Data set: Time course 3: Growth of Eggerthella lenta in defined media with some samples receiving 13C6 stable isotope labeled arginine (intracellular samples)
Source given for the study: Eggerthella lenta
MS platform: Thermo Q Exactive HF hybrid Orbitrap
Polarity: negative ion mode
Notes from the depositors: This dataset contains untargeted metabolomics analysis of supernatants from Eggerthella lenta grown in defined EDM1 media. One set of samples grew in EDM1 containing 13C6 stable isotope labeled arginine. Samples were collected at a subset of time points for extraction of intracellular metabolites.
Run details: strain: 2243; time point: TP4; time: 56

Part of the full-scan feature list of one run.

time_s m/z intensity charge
445 231.8712 1.6e4 -
445 176.8952 1.3e4 -
446 100.9352 1.6e5 1
446 100.9376 5.4e4 -
446 265.8512 4.7e4 -
446 267.8481 3.8e4 -
446 100.9392 3.1e4 -
446 372.8085 2.0e4 -
446 284.8415 1.7e4 -
446 101.9363 1.7e4 -
446 236.8173 1.6e4 -
446 335.9124 1.4e4 -
446 137.0244 1.2e4 -
446 312.8364 1.4e5 1
446 92.9291 1.3e4 -
446 168.8363 1.3e4 -
447 261.8513 1.3e4 -
448 132.8679 6.7e4 -
448 338.8597 1.7e4 -
448 185.9114 1.5e4 -
448 170.8709 1.4e4 -
448 169.8340 3.9e4 -
448 167.8368 3.1e4 -
448 224.9087 2.4e4 -
448 207.9188 2.2e4 -
448 171.8316 2.0e4 -
448 202.8576 1.7e4 -
448 161.0457 1.3e4 -
449 146.9386 1.8e5 -
449 335.8913 1.1e5 1
449 239.9032 9.7e4 -
449 115.9160 6.8e4 -
449 192.9114 4.7e4 -
449 102.9488 3.3e4 -
449 403.8790 3.3e4 -
449 353.8964 3.2e4 -
449 295.8314 1.9e4 -
449 310.8422 1.9e4 -
449 307.8564 1.5e4 -
450 118.9326 3.4e4 -
450 188.9333 2.6e4 -
450 174.9562 2.4e4 -
450 238.8703 2.2e4 -
450 144.9126 1.7e4 -
450 317.8808 1.3e4 -
450 114.0197 2.1e4 -
451 285.9088 1.2e5 -
451 100.9298 4.7e4 -
451 201.9062 4.3e4 -
451 260.9164 3.1e4 -
451 136.8631 2.2e4 -
451 237.8714 1.9e4 -
451 100.9405 1.9e4 -
451 299.9193 1.7e4 -
451 262.9121 1.4e4 -
452 100.9525 1.2e5 -
452 100.9303 4.0e4 -
452 142.9818 3.4e4 -
452 115.5701 1.6e4 -
452 257.9137 1.5e4 -
452 236.9297 1.3e4 -
453 229.9011 4.7e4 -
453 98.9720 2.3e4 -
454 258.9160 6.9e4 -
454 164.9571 4.1e4 -
455 184.9160 6.7e4 -
455 102.9569 6.3e4 -
455 272.8835 4.2e4 -
455 252.9036 3.0e4 -
455 328.9043 2.8e4 -
455 208.9347 2.5e4 -
455 104.9539 2.3e4 -
455 375.8784 1.8e4 -
455 82.9720 1.6e4 -
455 197.9633 1.5e4 -
455 116.9529 1.5e4 -
455 129.9758 1.6e5 -
455 172.9579 8.7e4 -
455 394.8909 7.0e4 -
455 326.9036 6.1e4 -
455 218.9636 4.0e4 -
455 462.8790 2.1e4 -
455 332.9224 1.9e4 -
455 264.9347 1.9e4 -
455 396.8914 1.7e4 -
455 232.9446 1.2e4 -
456 115.8989 1.4e5 -
456 320.8910 2.5e4 -
456 400.9095 2.0e4 -
456 256.0441 1.8e4 -
456 346.0134 1.6e4 -
456 371.9015 1.6e4 -
456 210.0385 1.3e4 -
456 158.0460 1.2e4 -
457 112.9992 3.7e4 -
457 316.0416 3.5e4 -
457 91.0203 3.2e4 -
457 278.0259 2.7e4 -
457 342.8730 2.2e4 -
457 128.0630 1.7e4 -
457 91.0001 1.2e4 -
457 248.0542 4.0e4 -
457 384.0293 2.0e4 -
457 520.0039 1.9e4 -
457 184.8898 1.7e4 -
457 655.9796 1.4e4 -
457 414.0010 1.3e4 -
458 452.0164 1.7e4 -
458 91.0069 1.5e4 -
458 723.9671 1.3e4 -
460 115.9441 1.4e5 1
460 112.9903 7.1e4 -
460 202.9291 5.6e4 -
460 860.8488 4.8e4 -
460 84.9908 2.2e4 -
460 656.8863 1.8e5 1
460 724.8741 1.3e5 1
460 792.8613 8.7e4 1
460 144.9559 7.0e4 -
460 758.8677 5.0e4 -
460 91.0193 4.9e4 -
460 622.8922 4.4e4 -
460 95.9762 2.5e4 -
460 826.8556 2.5e4 -
460 894.8421 1.9e4 -
460 158.9391 1.5e4 -
460 725.3752 1.4e4 -
460 691.3815 1.3e4 -
461 89.0245 1.8e5 -
461 215.9970 1.4e5 -
461 172.0072 7.1e4 -
461 690.8800 6.6e4 -
461 216.0990 5.9e4 -
461 100.9305 3.3e4 -
461 117.0422 2.9e4 -
461 144.9320 2.8e4 -
461 759.3692 1.5e4 -
462 130.0510 1.8e5 1
462 118.0226 9.2e4 -
462 100.9157 8.3e4 -
462 119.0350 6.3e4 -
462 146.0459 5.7e4 -
462 73.0295 5.6e4 -
462 175.9247 3.4e4 -
462 184.0591 2.4e4 -
462 164.0354 1.6e4 -
462 196.0228 1.5e4 -
462 226.9894 1.4e4 -
462 332.0679 3.6e4 -
462 260.9943 3.4e4 -
462 116.9973 2.1e4 -
462 306.9999 1.5e4 -
463 376.0579 6.3e4 -
463 330.0523 5.8e4 -
463 378.0735 5.0e4 -
463 445.1156 3.5e4 -
463 187.0725 3.3e4 -
463 209.0667 2.4e4 -
463 287.9561 2.0e4 -
463 103.9203 2.0e4 -
463 283.9582 1.8e4 -
463 156.0303 1.7e4 -
463 117.0557 1.7e4 -
463 288.9577 1.3e4 -
464 114.0561 7.5e4 -
464 198.9943 6.4e4 -
464 181.0718 3.5e4 -
464 374.0421 3.3e4 -
464 289.9571 3.0e4 -
464 328.0366 2.4e4 -
464 130.9366 2.3e4 -
464 286.9574 2.3e4 -
464 410.8617 2.0e4 -
464 285.9565 1.5e4 -
464 478.8491 1.5e4 -
464 536.8844 1.4e4 -
464 212.9893 1.2e4 -
465 171.9318 6.0e4 -
465 342.8733 2.2e4 -
465 202.9351 2.0e4 -
465 401.9262 1.5e4 -
465 259.9869 1.2e4 -
465 174.9263 1.2e5 1
465 75.0088 5.0e4 -
465 306.9194 2.4e4 -
465 442.8945 1.5e4 -
465 147.9470 1.3e4 -
466 394.8910 1.2e5 1
466 462.8789 3.9e4 -
466 530.8660 2.2e4 -
466 238.9319 2.1e4 -
466 333.9385 2.0e4 -
466 91.0003 1.8e4 -
466 146.0824 1.8e4 -
466 218.9636 1.8e4 -
466 322.9142 1.5e4 -
466 201.0495 1.3e4 -
466 469.9139 1.3e4 -
466 398.8870 1.3e4 -
467 326.9036 1.0e5 1
467 172.9580 3.4e4 -
467 320.8912 2.8e4 -
467 211.0014 2.6e4 -
467 236.9530 1.8e4 -
467 98.9069 1.7e4 -
467 332.9222 1.7e4 -
467 188.9333 2.9e4 -
467 91.0076 2.0e4 -
467 265.9507 1.8e4 -
467 384.8624 1.3e4 -
468 132.0303 2.0e4 -
468 254.9268 2.0e4 -
468 101.9809 1.5e4 -
469 175.0361 2.9e4 -
470 89.0245 1.9e5 -
470 118.0510 1.2e5 -
470 197.9633 6.3e4 -
470 184.9160 6.0e4 -
470 116.9049 3.1e4 -
470 243.0601 1.3e4 -
470 143.0544 1.3e4 -
470 175.0183 1.4e5 1
470 259.9961 4.3e4 -
470 257.9952 2.2e4 -
470 243.0059 2.1e4 -
470 262.0023 1.6e4 -
471 96.9697 6.9e4 -
471 90.9877 5.1e4 -
471 264.9347 1.3e4 -
472 224.9087 2.2e4 -
473 100.9374 2.0e4 -
473 232.9447 1.8e4 -
473 146.9975 1.4e4 -
473 100.9280 2.7e4 -
473 144.9298 1.9e4 -
474 144.8929 3.7e4 -
474 144.9165 1.9e4 -
475 312.8365 5.1e4 1
475 100.9516 4.5e4 1
475 252.9037 2.6e4 -
475 328.9040 2.6e4 -
475 256.8464 2.6e4 -
475 239.9033 2.4e4 -
475 408.8237 1.9e4 -
475 178.9033 1.8e4 -
475 367.9069 1.8e4 -
475 121.9046 1.6e4 -
475 148.9188 1.5e4 -
475 123.0088 1.3e4 -
475 119.9076 4.1e4 -
475 260.9163 2.4e4 -
475 100.9303 1.9e4 -
475 136.9099 1.8e4 -
476 89.0245 1.7e5 1
476 102.0197 1.3e5 -
476 223.9087 1.0e5 -
476 118.9242 8.0e4 -
476 201.9062 6.3e4 1
476 100.9149 4.9e4 -
476 335.8914 4.3e4 -
476 61.9793 1.9e4 -
476 396.8917 1.9e4 -
476 174.8872 1.7e4 -
476 472.8347 1.4e4 -
476 353.8964 1.3e4 -
477 199.9694 6.3e4 -
477 195.9059 5.7e4 1
477 165.8945 4.5e4 -
477 192.9114 2.5e4 -
477 212.9110 2.4e4 -
477 104.9539 2.0e4 -
477 196.9030 2.0e4 -
478 285.9088 3.0e4 -
478 185.9113 1.4e4 -
479 200.8590 2.4e4 -
479 132.9002 2.3e4 -
480 258.9160 8.5e4 -
480 325.8625 2.3e4 -
480 191.9324 1.6e4 -
480 183.9344 1.5e4 -
480 217.8658 1.2e4 -
480 330.8996 1.2e4 -
480 403.8787 1.2e4 -
480 160.9356 6.7e4 -
480 229.9011 5.7e4 -
480 215.8769 5.4e4 -
480 116.9525 3.1e4 -
480 199.8512 2.9e4 -
480 146.9989 1.9e4 -
480 189.9317 1.6e4 -
480 189.9212 1.2e4 -
481 273.8913 6.7e4 -
481 119.9470 6.7e4 -
481 144.9163 2.0e4 -
481 259.1303 1.5e4 -
482 130.0510 1.4e5 -
482 287.0524 8.0e4 -
482 102.9488 4.0e4 -
482 233.9708 3.2e4 -
482 192.9002 2.9e4 -
482 144.9433 1.6e4 -
482 207.0512 1.6e4 -
482 116.9333 1.5e4 -
482 187.1090 1.4e4 -
482 332.8697 1.3e4 -
482 206.9059 1.2e4 -
483 89.0245 1.8e5 -
483 163.8975 1.2e5 -
483 154.9657 1.2e5 -
483 159.9392 2.3e4 -
483 238.8703 1.7e4 -
483 225.8976 1.5e4 -
483 144.9541 3.4e4 -
483 90.9337 2.7e4 -
483 207.9313 2.5e4 -
485 194.9244 3.1e4 -
485 144.9305 1.8e4 -
485 112.9886 1.8e4 -
485 164.8976 1.5e4 -
485 135.0107 1.5e4 -
485 388.8420 1.4e4 -
485 213.8800 1.4e5 -
485 136.8917 1.3e5 -
485 115.8981 7.0e4 -
485 134.8652 5.4e4 -
485 135.8948 4.8e4 -
485 144.8917 3.6e4 -
485 115.9262 3.4e4 -
485 144.9262 3.3e4 -
485 121.9440 2.9e4 -
485 196.8948 2.9e4 -
485 257.8195 2.7e4 -
485 146.9686 2.3e4 -
485 148.9702 2.0e4 -
485 112.9639 1.9e4 -
485 100.9375 1.8e4 -
485 170.8334 1.5e4 -
485 116.9957 1.4e4 -
485 243.8995 1.3e4 -
485 162.8392 1.3e4 -
485 197.8900 1.3e4 -
485 159.8869 1.2e4 -
486 132.8679 8.6e4 -
486 161.9137 3.9e4 -
486 136.8631 2.3e4 -
486 153.8686 2.3e4 -
486 169.8341 2.0e4 -
486 146.9326 1.9e4 -
486 275.9061 1.5e4 -
486 116.9338 1.5e4 -
486 155.8657 1.4e4 -
487 180.8997 4.7e4 -
487 255.8225 2.5e4 -
487 115.9158 2.5e4 -
487 265.8512 2.3e4 -
487 275.8799 2.2e4 -
487 187.8611 2.1e4 -
487 315.8336 2.0e4 -
487 215.8687 1.7e4 -
487 264.8821 1.7e4 -
487 229.8744 1.6e4 -
487 170.8710 1.4e4 -
487 219.8456 1.4e4 -
487 239.0862 1.2e4 -
488 102.9569 5.3e4 -
488 214.8799 2.9e4 -
488 294.8311 2.7e4 -
488 232.9447 2.0e4 -
488 137.8919 1.9e4 -
488 386.8416 1.6e4 -
488 196.8772 1.4e4 -
488 192.9289 6.0e4 -
488 207.9187 3.2e4 -
488 267.8482 1.8e4 -
488 160.8421 1.5e4 -
489 177.9032 1.1e5 -
489 316.9095 2.3e4 -
489 91.0083 2.0e4 -
490 115.9428 7.0e4 -
490 91.0192 5.5e4 -
490 171.9470 3.9e4 -
490 61.9970 3.1e4 -
490 116.9510 3.0e4 -
490 189.9971 1.8e4 -
490 212.1321 1.4e4 -
490 116.0582 1.2e4 -
491 254.0260 1.4e5 -
491 202.9291 5.8e4 -
491 216.8538 4.3e4 1
491 238.0682 3.7e4 -
491 188.8878 3.2e4 -
491 187.9883 2.4e4 -
491 175.9419 1.8e4 -
491 165.0226 1.7e4 -
491 101.9415 1.7e4 -
491 192.8904 1.5e4 -
491 327.0789 1.7e5 1
491 173.9864 1.6e5 -
491 240.0209 1.5e5 -
491 147.0299 1.3e5 -
